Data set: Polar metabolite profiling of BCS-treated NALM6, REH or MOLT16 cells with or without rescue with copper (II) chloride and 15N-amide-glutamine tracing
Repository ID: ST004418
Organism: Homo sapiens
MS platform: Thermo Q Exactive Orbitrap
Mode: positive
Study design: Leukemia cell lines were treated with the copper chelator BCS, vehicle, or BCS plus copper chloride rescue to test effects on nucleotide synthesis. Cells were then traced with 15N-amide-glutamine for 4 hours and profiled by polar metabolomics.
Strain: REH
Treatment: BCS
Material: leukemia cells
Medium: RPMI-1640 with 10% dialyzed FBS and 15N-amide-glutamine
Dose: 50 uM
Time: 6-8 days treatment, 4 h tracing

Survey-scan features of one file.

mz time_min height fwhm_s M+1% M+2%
115.087 12.91 2.3e5 20 - -
406.058 12.91 2.3e5 57 - -
510.121 12.91 8.2e4 15 - -
377.081 12.94 8.7e4 23 - -
621.565 12.96 1.5e5 67 - -
621.190 12.96 1.5e5 50 - -
536.008 12.99 9.6e4 26 - -
249.108 13.01 1.2e5 6 - -
184.944 13.01 1.0e5 32 - -
412.940 13.04 9.6e4 46 - -
180.972 13.04 9.2e4 21 - -
162.962 13.06 1.8e5 29 - -
253.103 13.09 3.8e5 35 11 -
339.054 13.11 1.1e5 14 - -
453.954 13.11 9.2e4 39 - -
390.958 13.14 2.1e5 37 - -
526.990 13.16 5.6e5 18 14 -
621.440 13.16 2.1e5 64 - -
278.134 13.16 1.8e5 35 - -
621.691 13.16 1.4e5 11 - -
523.999 13.19 7.2e5 18 42 11
545.967 13.19 2.8e5 20 56 35
586.993 13.19 1.5e5 18 - -
482.114 13.19 1.4e5 17 - -
589.984 13.19 1.4e5 18 32 -
386.071 13.19 1.1e5 17 - -
587.992 13.19 9.8e4 18 52 -
566.967 13.19 8.5e4 17 - -
380.081 13.22 9.1e5 15 14 -
345.044 13.22 5.4e5 15 17 -
548.959 13.22 1.9e5 18 27 18
407.019 13.22 1.4e5 17 - -
317.049 13.22 1.2e5 17 - -
563.974 13.22 1.1e5 15 53 -
444.079 13.22 9.3e4 17 - -
421.108 13.22 9.2e4 14 - -
243.157 13.22 9.0e4 17 - -
401.010 13.24 4.9e5 17 17 8
302.242 13.27 1.3e5 279 - -
385.060 13.27 7.6e4 14 - -
369.053 13.32 2.6e5 14 13 -
755.129 13.32 1.1e5 31 - -
368.081 13.32 8.6e4 21 - -
286.055 13.34 9.6e4 17 - -
161.129 13.37 5.8e5 21 9 -
144.102 13.37 2.8e5 23 - -
520.105 13.42 3.4e5 20 22 -
457.074 13.42 1.6e5 14 - -
621.315 13.44 1.9e5 90 - -
366.065 13.47 7.0e5 18 12 -
331.028 13.47 1.2e5 18 - -
371.021 13.50 4.3e5 17 12 -
525.084 13.50 1.1e5 20 - -
393.003 13.50 1.0e5 17 - -
348.055 13.52 1.1e5 17 - -
491.084 13.52 9.4e4 20 - -
234.982 13.72 2.1e5 15 - -
320.108 13.75 1.0e5 17 - -
249.108 13.80 1.5e5 8 - -
440.942 13.80 1.1e5 5 - -
347.071 13.88 3.7e5 14 18 -
474.085 13.88 1.7e5 44 - -
369.052 13.88 9.0e4 14 - -
258.060 13.93 1.9e5 12 - -
441.134 13.93 1.2e5 12 - -
555.144 13.93 7.7e4 12 - -
246.181 13.95 6.8e5 20 10 -
194.045 13.95 3.6e5 14 8 -
212.056 13.95 2.7e5 14 - -
388.021 13.95 2.1e5 17 - -
380.128 13.95 1.4e5 12 - -
687.106 13.95 1.3e5 12 - -
382.013 13.95 1.1e5 17 - -
422.035 13.95 7.8e4 14 - -
366.039 13.98 7.8e5 17 12 -
276.070 13.98 3.7e5 14 11 -
286.055 13.98 2.3e5 15 - -
621.565 13.98 1.4e5 8 - -
468.182 13.98 1.2e5 11 - -
476.196 14.00 1.6e5 12 - -
385.071 14.00 1.0e5 14 - -
714.639 14.00 9.9e4 21 - -
407.053 14.00 8.2e4 17 - -
129.102 14.03 1.7e5 26 - -
714.807 14.03 1.2e5 21 - -
530.081 14.03 1.0e5 17 - -
84.044 14.03 9.6e4 84 - -
403.047 14.03 9.2e4 23 - -
203.103 14.05 3.2e5 49 - -
154.124 14.05 2.2e5 21 - -
90.095 14.05 1.3e5 18 - -
136.100 14.05 1.1e5 21 - -
137.117 14.05 1.1e5 20 - -
714.722 14.05 1.0e5 9 - -
84.081 14.11 9.8e4 23 - -
714.557 14.11 8.9e4 20 - -
199.091 14.13 1.6e5 23 - -
177.109 14.13 1.3e5 23 - -
147.077 14.13 1.2e5 34 - -
248.123 14.13 1.1e5 65 - -
191.077 14.13 9.7e4 21 - -
507.055 14.28 1.3e5 21 22 -
70.065 14.41 1.6e5 8 - -
714.722 14.44 1.0e5 8 - -
175.107 14.46 1.1e5 29 - -
185.117 14.46 8.3e4 26 - -
366.065 14.49 2.0e5 18 - -
143.155 14.49 8.1e4 446 - -
139.123 14.51 3.5e5 267 - -
371.021 14.51 9.2e4 23 - -
202.181 14.51 9.0e4 445 - -
175.132 14.54 1.1e5 23 - -
135.081 14.56 4.0e5 305 - -
185.136 14.56 1.1e5 8 - -
198.149 14.56 8.8e4 456 - -
175.105 14.56 8.8e4 26 - -
75.075 14.56 8.0e4 12 - -
175.109 14.59 2.3e5 24 - -
187.132 14.59 1.0e5 29 - -
175.127 14.61 5.7e5 27 - -
175.113 14.61 5.7e5 29 - -
175.059 14.61 2.1e5 20 - -
253.096 14.61 1.8e5 27 - -
238.115 14.61 1.1e5 21 - -
235.056 14.61 8.8e4 18 - -
130.098 14.64 9.1e5 17 5 -
70.065 14.64 4.4e5 24 - -
184.130 14.64 3.6e5 27 - -
207.109 14.64 2.8e5 24 - -
185.119 14.64 1.9e5 27 - -
229.091 14.64 1.5e5 23 - -
157.109 14.64 1.3e5 23 - -
371.210 14.64 1.0e5 14 - -
219.109 14.64 9.8e4 20 - -
73.063 14.64 9.2e4 8 - -
241.065 14.64 8.2e4 15 - -
219.083 14.66 5.2e5 21 9 -
116.071 14.66 2.7e5 26 - -
175.181 14.66 2.5e5 24 - -
138.106 14.66 2.1e5 26 - -
179.091 14.66 1.5e5 17 - -
175.056 14.66 1.4e5 32 - -
327.007 14.66 1.3e5 508 - -
75.076 14.66 1.1e5 17 - -
213.075 14.66 9.6e4 17 - -
175.126 14.69 2.5e5 26 - -
167.104 14.69 2.3e5 26 - -
800.115 14.69 8.4e4 20 - -
175.179 14.71 1.9e5 26 - -
186.134 14.71 9.6e4 24 - -
621.315 14.76 1.2e5 8 - -
82.014 14.79 7.7e4 311 - -
184.181 14.81 1.5e5 501 - -
309.226 14.81 1.2e5 499 - -
185.136 14.81 1.2e5 15 - -
170.118 14.84 1.2e5 512 - -
329.004 14.86 1.3e5 388 - -
521.065 14.89 1.9e5 21 20 -
251.185 14.89 1.1e5 493 - -
157.134 14.97 7.6e4 439 - -
159.077 15.02 1.4e5 43 - -
218.186 15.22 6.2e5 127 - -
128.954 15.30 8.3e5 70 - -
100.087 15.38 1.3e5 125 - -
403.043 15.45 8.6e4 17 - -
478.920 15.81 8.5e4 22 - -
430.000 15.84 2.3e5 20 14 -
456.938 15.86 3.6e5 20 16 8
434.955 15.86 1.3e5 20 - -
129.066 15.97 1.1e5 74 - -
147.077 16.09 1.1e5 68 - -
207.098 16.22 9.8e4 34 - -
230.175 16.33 8.2e4 422 - -
798.994 16.40 1.3e5 29 34 22
710.074 16.48 8.4e4 53 - -
236.124 16.53 8.3e5 34 9 -
206.114 16.56 4.2e5 36 10 -
382.875 16.56 8.8e4 227 - -
400.886 16.66 1.2e5 231 - -
89.071 16.71 1.1e5 398 - -
88.076 16.84 6.9e5 200 - -
245.193 16.84 1.1e5 459 - -
198.186 16.87 1.1e5 501 - -
315.173 16.92 1.6e5 299 - -
256.263 16.97 1.1e5 273 - -
244.190 17.00 7.0e5 562 - -
172.134 17.00 2.7e5 434 - -
162.088 17.00 1.1e5 51 - -
289.248 17.05 1.7e5 105 - -
115.123 17.05 1.2e5 515 - -
396.914 17.05 1.0e5 216 - -
278.902 17.07 8.7e4 233 - -
276.195 17.13 1.5e5 511 - -
177.101 17.20 8.5e4 31 - -
322.909 17.28 1.4e5 236 - -
177.087 17.36 1.9e5 31 - -
164.075 17.36 9.3e4 28 - -
304.898 17.46 1.1e5 236 - -
280.983 17.64 7.7e4 230 - -
375.936 17.69 2.0e5 216 - -
